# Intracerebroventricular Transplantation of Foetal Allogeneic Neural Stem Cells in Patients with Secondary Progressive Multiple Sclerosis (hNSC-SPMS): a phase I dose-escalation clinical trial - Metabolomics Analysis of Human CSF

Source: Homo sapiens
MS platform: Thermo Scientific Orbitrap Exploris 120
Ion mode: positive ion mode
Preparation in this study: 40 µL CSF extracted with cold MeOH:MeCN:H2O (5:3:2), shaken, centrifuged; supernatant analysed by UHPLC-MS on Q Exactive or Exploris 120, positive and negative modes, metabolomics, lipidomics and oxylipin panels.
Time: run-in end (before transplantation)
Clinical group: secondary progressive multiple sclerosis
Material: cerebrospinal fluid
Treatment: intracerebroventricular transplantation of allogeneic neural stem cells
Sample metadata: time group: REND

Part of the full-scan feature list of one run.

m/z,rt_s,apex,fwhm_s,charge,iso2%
147.0441,55,1.7e5,1,-,-
103.0392,55,1.6e5,53,-,-
259.0924,55,1.1e5,1,-,-
169.9773,55,9.7e4,14,-,-
330.9986,55,9.2e4,1,-,-
391.1106,55,8.2e4,2,-,-
133.5148,55,8.1e4,2,-,-
480.1573,55,7.5e4,54,-,-
344.2149,55,7.4e4,65,-,-
96.0446,55,6.8e4,1,-,-
76.0393,55,6.1e4,3,-,-
299.0792,55,6.0e4,48,-,-
161.9696,55,4.9e4,54,-,-
187.1263,55,4.7e4,63,-,-
281.0512,55,4.6e4,6,-,-
190.0821,55,4.4e4,1,-,-
268.1041,55,8.0e5,1,1,-
119.0857,55,4.3e5,59,-,-
121.0649,55,3.3e5,56,-,-
261.0581,55,3.3e5,4,1,-
314.2771,55,1.4e5,67,-,-
184.0580,55,1.4e5,1,-,-
123.0442,55,9.4e4,1,-,-
133.0496,55,8.6e4,5,-,-
521.1356,55,6.8e4,65,-,-
90.0084,55,6.6e4,4,-,-
318.9986,55,6.4e4,2,-,-
629.1956,55,5.5e4,63,-,-
260.9723,55,5.3e4,1,-,-
229.9746,55,5.2e4,1,-,-
466.1271,55,5.1e4,55,-,-
260.9930,55,4.9e4,1,-,-
247.9979,55,4.4e4,1,-,-
373.0981,56,3.1e5,67,-,-
162.0761,56,1.7e5,2,-,-
114.0551,56,1.1e5,16,-,-
169.0972,56,9.9e4,3,-,-
154.0475,56,8.3e4,2,-,-
86.0601,56,7.2e4,4,-,-
229.0319,56,9.2e4,5,-,-
140.0683,56,6.2e4,10,-,-
112.5195,56,4.1e4,3,-,-
181.0529,56,3.9e5,3,-,-
126.9717,56,1.5e5,9,-,-
205.0641,56,1.5e5,2,-,-
90.0084,56,7.6e4,2,-,-
327.0800,56,3.6e5,5,-,-
186.1124,56,1.0e5,5,-,-
305.0980,57,6.6e5,5,1,-
99.0138,57,1.5e5,3,-,-
148.0605,57,1.2e5,6,-,-
261.1309,57,5.0e4,2,-,-
448.2906,57,1.6e5,15,-,-
142.9665,57,1.1e5,8,-,-
191.0550,57,6.2e4,6,-,-
328.0833,57,4.7e4,3,-,-
186.0086,57,4.5e4,6,-,-
190.9875,58,2.2e5,8,-,-
485.8120,58,6.5e4,55,-,-
360.3190,58,7.0e4,57,-,-
90.0085,59,7.7e4,2,-,-
155.0028,59,7.1e4,5,-,-
463.1308,59,7.8e5,66,-,-
99.0138,59,1.2e5,2,-,-
299.0617,59,1.0e5,56,-,-
87.0999,59,5.5e4,7,-,-
449.2942,59,4.4e4,12,-,-
149.0185,59,4.5e4,5,-,-
101.0118,60,5.4e4,5,-,-
313.2738,60,6.6e5,67,-,-
298.0816,60,6.3e4,59,-,-
110.5218,60,5.8e4,3,-,-
244.9981,60,2.2e5,6,-,-
369.3516,60,6.4e4,62,-,-
262.0134,60,5.8e4,6,-,-
259.9978,60,5.3e4,5,-,-
99.0138,61,1.6e5,2,-,-
447.1165,61,1.2e5,67,-,-
170.0964,61,1.2e5,67,-,-
537.1498,61,6.6e4,64,1,33
464.1304,61,2.4e5,61,-,-
225.0604,61,8.2e4,65,-,-
87.0442,61,5.8e4,15,-,-
159.1128,62,7.4e4,8,-,-
110.5219,62,5.9e4,4,-,-
199.9879,62,1.7e5,6,-,-
391.0912,62,9.8e4,56,-,-
90.0085,63,9.1e4,1,-,-
197.9848,63,6.0e4,5,-,-
133.0991,63,4.3e4,8,-,-
134.1062,63,4.6e4,6,-,-
153.0659,63,2.1e5,7,1,-
203.9716,63,1.2e5,6,-,-
221.9821,63,1.2e5,6,-,-
214.9876,63,5.8e4,6,-,-
257.1132,63,4.0e4,5,-,-
446.1196,64,1.6e5,67,-,-
668.1775,64,5.5e4,65,-,-
327.2531,64,5.0e4,65,-,-
109.5154,64,4.5e4,12,-,-
341.2687,64,9.5e4,56,-,-
90.0085,64,8.3e4,2,-,-
173.0784,64,8.2e5,6,-,-
151.0965,64,1.8e5,6,-,-
555.1763,64,6.3e4,57,-,-
100.0114,64,6.3e5,61,-,-
218.1387,64,1.6e5,4,-,-
160.0968,64,5.1e4,7,-,-
174.0818,65,6.4e4,6,-,-
100.5129,66,4.4e4,39,-,-
271.0925,66,4.0e4,5,-,-
91.0060,66,1.8e5,48,-,-
174.9567,66,6.8e4,25,-,-
90.5071,67,4.0e5,64,-,-
129.0660,67,1.1e5,10,-,-
90.0085,67,9.7e4,4,-,-
194.0424,67,5.7e4,6,-,-
81.5206,67,3.6e5,49,-,-
99.0139,67,1.8e5,7,-,-
167.0554,67,1.6e5,53,-,-
209.9641,67,1.2e5,7,-,-
189.9617,67,1.1e5,6,-,-
204.0267,67,1.1e5,7,-,-
149.0449,67,9.8e4,51,-,-
250.9907,67,8.0e4,6,-,-
71.0290,67,6.2e4,22,-,-
230.9848,67,5.8e4,6,-,-
176.0318,67,4.9e4,7,-,-
167.9986,67,4.3e4,48,-,-
217.9566,68,2.7e5,7,-,-
204.9852,68,1.4e5,6,-,-
233.9799,68,6.3e4,5,-,-
230.9884,68,4.5e4,5,-,-
222.9958,68,4.3e4,5,-,-
235.9672,68,4.0e4,6,-,-
207.9723,68,6.8e4,6,-,-
110.5219,69,7.1e4,5,-,-
259.4019,69,4.7e4,18,-,-
173.0807,69,4.7e4,8,-,-
116.0528,70,2.0e5,8,-,-
628.1952,70,1.1e5,63,-,-
99.0138,70,1.5e5,2,-,-
554.1762,70,1.5e5,61,-,-
467.8014,71,6.1e4,54,-,-
110.5417,72,5.7e4,12,-,-
99.0138,72,1.7e5,1,-,-
556.1727,72,4.5e4,61,-,-
244.9981,72,1.0e5,6,-,-
119.5280,73,8.1e4,59,-,-
216.0689,73,2.4e5,5,1,-
155.0028,73,9.1e4,6,-,-
70.0125,74,1.6e5,50,-,-
147.0553,74,8.5e4,4,-,-
89.0084,74,1.3e5,52,-,-
234.9470,75,4.3e4,35,-,-
99.0138,75,1.8e5,4,-,-
110.5218,76,6.8e4,2,-,-
90.0085,76,9.7e4,8,-,-
148.9770,77,3.8e5,44,-,-
266.8835,77,8.2e4,33,-,-
171.9930,77,5.2e5,47,1,-
110.5219,77,7.0e4,4,-,-
154.9669,77,5.7e4,50,-,-
173.0806,77,4.0e4,1,-,-
255.2319,78,2.0e5,66,-,-
99.0138,78,1.9e5,2,-,-
177.9671,78,5.7e4,50,-,-
156.9660,78,2.0e5,44,-,-
100.0141,78,1.2e5,56,-,-
281.2475,79,8.9e4,58,-,-
88.0232,79,5.4e4,16,-,-
120.0890,79,4.4e4,58,-,-
99.0138,79,1.6e5,1,-,-
129.0547,79,7.2e4,54,-,-
83.0375,80,7.7e4,44,-,-
112.5197,80,4.0e4,2,-,-
91.5048,80,1.4e5,56,-,-
341.3051,80,9.7e4,59,-,-
101.0963,80,1.3e5,52,-,-
283.2632,81,1.9e5,66,-,-
465.1271,81,1.6e5,60,-,-
90.0085,81,1.1e5,2,-,-
78.9990,81,4.6e4,13,-,-
367.1500,81,1.0e5,9,-,-
120.0237,81,5.6e4,29,-,-
123.0554,81,5.1e4,18,-,-
101.0600,81,4.5e4,4,-,-
292.3757,81,1.0e5,47,-,-
125.9864,81,7.7e4,60,-,-
91.0276,81,5.3e4,39,-,-
146.0529,82,6.0e4,59,-,-
239.2369,82,8.0e4,57,-,-
114.9717,83,2.0e5,51,-,-
130.9665,83,4.0e5,43,-,-
99.0138,83,1.8e5,3,-,-
110.5219,83,7.0e4,5,-,-
186.1124,83,6.3e4,18,-,-
159.9647,83,1.0e5,42,-,-
113.5281,83,5.0e4,37,-,-
267.2683,83,4.1e4,53,-,-
362.2255,84,5.7e4,65,-,-
100.5101,84,8.2e5,60,-,-
182.9617,84,4.9e4,37,-,-
90.0085,84,1.1e5,4,-,-
176.9719,85,6.4e5,45,-,-
84.0809,85,1.0e5,13,-,-
186.9809,85,9.0e4,59,-,-
303.2530,85,7.5e4,59,-,-
149.0597,85,5.5e4,10,-,-
173.0807,85,4.7e4,4,-,-
158.0029,85,3.7e5,50,-,-
224.0670,85,4.9e4,65,-,-
256.2352,85,4.0e4,58,-,-
159.9618,86,8.3e4,43,-,-
148.0185,86,5.1e4,29,-,-
169.9977,86,4.2e4,35,-,-
130.0081,86,7.5e4,46,-,-
255.3755,86,7.3e4,40,-,-
90.0084,86,9.6e4,1,-,-
128.9044,86,5.0e4,55,-,-
99.5313,86,1.1e5,57,-,-
236.9387,86,6.4e4,32,-,-
96.9611,86,4.5e4,46,-,-
99.0139,87,1.7e5,4,-,-
110.5218,87,5.7e4,1,-,-
108.5177,87,1.0e5,56,-,-
176.0134,87,8.4e4,47,-,-
120.0809,88,6.9e5,14,1,-
90.0085,88,8.8e4,2,-,-
595.1375,88,5.2e4,60,-,-
79.0179,89,2.4e5,51,-,-
237.2213,89,6.6e4,65,-,-
143.0396,89,9.5e4,31,-,-
117.0548,89,1.1e5,54,-,-
167.9634,89,5.7e4,38,-,-
99.0138,90,2.1e5,3,-,-
83.0856,90,4.4e4,22,-,-
143.9590,90,4.3e4,39,-,-
200.9723,90,1.8e5,53,-,-
223.9884,90,1.8e5,58,-,-
630.1921,90,4.1e4,57,-,-
101.0793,91,1.7e5,17,-,-
153.9485,91,5.9e4,42,-,-
235.2057,91,4.3e4,56,-,-
90.0084,91,1.1e5,4,-,-
88.0043,91,4.5e4,5,-,-
173.0808,92,4.7e4,10,-,-
98.0138,92,2.4e5,54,-,-
110.5219,92,8.3e4,6,-,-
184.9855,92,2.2e5,59,-,-
87.0041,92,2.0e5,50,-,-
101.5089,93,1.3e5,52,-,-
159.9691,93,2.0e5,56,-,-
182.9851,93,4.8e5,59,-,-
77.9987,93,1.4e5,34,-,-
141.9586,95,4.9e5,56,-,-
99.0139,95,2.1e5,4,-,-
265.2526,95,4.3e4,56,-,-
112.5279,95,9.0e4,46,-,-
122.0578,96,2.6e5,18,-,-
90.0085,96,1.2e5,7,-,-
99.0138,97,1.9e5,3,-,-
283.1904,98,4.0e4,65,-,-
441.1886,98,4.0e4,20,-,-
184.9609,99,7.3e4,42,-,-
173.0807,99,4.3e4,3,-,-
90.0084,100,9.8e4,3,-,-
110.5218,100,6.0e4,2,-,-
215.0162,102,4.6e4,5,-,-
204.9668,103,1.2e5,35,-,-
240.1806,104,1.5e5,2,-,-
247.1665,104,1.2e5,1,-,-
90.0085,104,9.8e4,3,-,-
110.5218,104,8.7e4,1,-,-
252.0727,104,1.9e5,1,-,-
233.0996,104,8.2e4,2,-,-
173.0784,104,7.5e4,1,-,-
149.9560,104,3.4e5,22,-,-
303.8838,104,2.1e5,35,-,-
275.8888,104,1.2e5,45,-,-
220.1179,104,9.0e4,1,-,-
162.0583,104,5.6e4,4,-,-
179.0848,104,4.0e4,4,-,-
184.0403,105,2.4e5,3,-,-
219.1068,105,4.1e5,1,-,-
232.1544,105,2.9e5,2,1,-
214.0896,105,2.6e5,1,-,-
166.0863,105,1.4e5,4,-,-
659.8398,105,8.5e4,1,-,-
173.1284,106,5.0e5,1,-,-
277.1257,106,2.8e5,2,-,-
195.1104,106,8.0e4,2,-,-
155.1179,106,5.7e4,2,-,-
247.1153,106,1.6e5,1,-,-
229.1547,106,4.4e4,1,-,-
298.0969,106,6.3e5,1,-,-
157.0836,106,3.2e5,2,1,-
247.1288,106,1.8e5,1,-,-
90.0084,106,1.1e5,1,-,-
174.1125,106,8.6e4,2,-,-
275.1101,106,2.2e5,1,-,-
146.1176,106,1.1e5,2,-,-
321.1520,106,1.1e5,2,-,-
166.0839,106,9.4e4,3,-,-
272.2301,106,7.2e4,65,-,-
187.0941,107,3.2e5,1,-,-
152.1070,107,2.6e5,1,-,-
227.0790,107,1.6e5,1,-,-
110.5219,107,1.3e5,4,-,-
176.0739,107,1.2e5,1,-,-
165.1121,107,7.4e4,1,-,-
194.9750,107,6.7e4,10,-,-
187.1441,107,6.6e4,2,-,-
259.0137,107,4.9e4,2,-,-
130.9046,107,4.2e4,32,-,-
127.0755,107,4.1e4,8,-,-
768.8502,107,5.6e5,1,-,-
199.9879,107,4.3e5,43,-,-
194.1151,107,4.0e5,1,-,-
156.1019,107,3.9e5,1,-,-
159.0916,107,3.4e5,1,-,-
291.1414,107,2.9e5,1,-,-
146.0601,107,2.5e5,1,-,-
137.0961,107,2.2e5,1,-,-
299.2581,107,1.9e5,67,-,-
155.1066,107,1.9e5,1,-,-
604.2932,107,1.8e5,1,-,-
121.9663,107,1.7e5,3,-,-
880.6024,107,1.7e5,1,-,-
156.9907,107,1.5e5,5,-,-
115.9643,107,1.4e5,51,-,-
136.1122,107,1.2e5,2,-,-
201.0733,107,1.1e5,1,-,-
112.5197,107,1.0e5,7,-,-
178.0838,107,1.0e5,2,-,-
124.0394,107,8.3e4,61,-,-
144.0808,107,8.0e4,1,-,-
112.0759,107,7.4e4,1,-,-
148.9584,107,6.0e4,4,-,-
429.0886,107,5.7e4,2,-,-
229.1046,107,5.7e4,1,-,-
257.1472,107,5.3e4,2,-,-
100.1123,107,5.0e4,4,-,-
174.0291,107,4.9e4,3,-,-
111.0393,107,4.9e4,3,-,-
131.9037,107,4.9e4,55,-,-
383.2041,107,4.8e4,2,-,-
150.0142,107,4.6e4,6,-,-
101.1075,107,4.3e4,2,-,-
251.2006,107,4.2e4,49,-,-
207.1128,107,6.1e5,1,-,-
113.9638,107,5.9e5,53,-,-
328.2330,107,4.9e5,1,-,-
140.0683,107,3.8e5,3,-,-
271.2268,107,3.7e5,68,-,-
195.1128,107,3.6e5,1,-,-
215.0889,107,2.1e5,1,-,-
190.9793,107,1.9e5,29,-,-
244.1544,107,1.8e5,2,-,-
131.9744,107,1.7e5,2,-,-
114.0735,107,1.6e5,46,-,-
559.1316,107,1.4e5,5,1,36
128.0707,107,1.3e5,60,-,-
485.1128,107,1.3e5,6,-,-
123.9645,107,1.2e5,3,-,-
83.0605,107,1.2e5,1,-,-
192.9762,107,1.2e5,8,-,-
84.0808,107,1.0e5,1,-,-
151.9497,107,1.0e5,36,-,-
102.1279,107,1.0e5,9,-,-
195.9934,107,9.9e4,52,-,-
168.1019,107,8.3e4,2,-,-
158.9861,107,7.4e4,2,-,-
117.9597,107,6.4e4,6,-,-
103.9556,107,5.9e4,3,-,-
157.9885,107,5.7e4,5,-,-
139.9880,107,5.5e4,2,-,-
178.9907,107,5.5e4,2,-,-
116.9621,107,5.5e4,2,-,-
259.1540,107,5.4e4,65,-,-
155.0703,107,5.3e4,15,-,-
141.0911,107,5.0e4,2,-,-
156.0421,107,4.9e4,15,-,-
211.0940,107,4.9e4,2,-,-
173.0808,107,4.4e4,5,-,-
142.0863,107,4.2e4,3,-,-
157.0859,107,4.2e4,6,-,-
154.9903,107,3.8e5,6,-,-
295.1289,107,2.9e5,1,-,-
197.1284,107,2.5e5,1,-,-
319.1364,107,2.2e5,1,-,-
149.9529,107,1.4e5,52,-,-
115.0755,107,9.9e4,1,-,-
633.1507,107,8.5e4,5,1,-
169.1336,107,7.6e4,1,-,-
227.9828,107,6.7e4,11,-,-
167.1067,107,6.6e4,2,-,-
210.1107,107,6.3e4,3,-,-
180.1015,107,6.0e4,3,-,-
76.0394,107,5.9e4,1,-,-
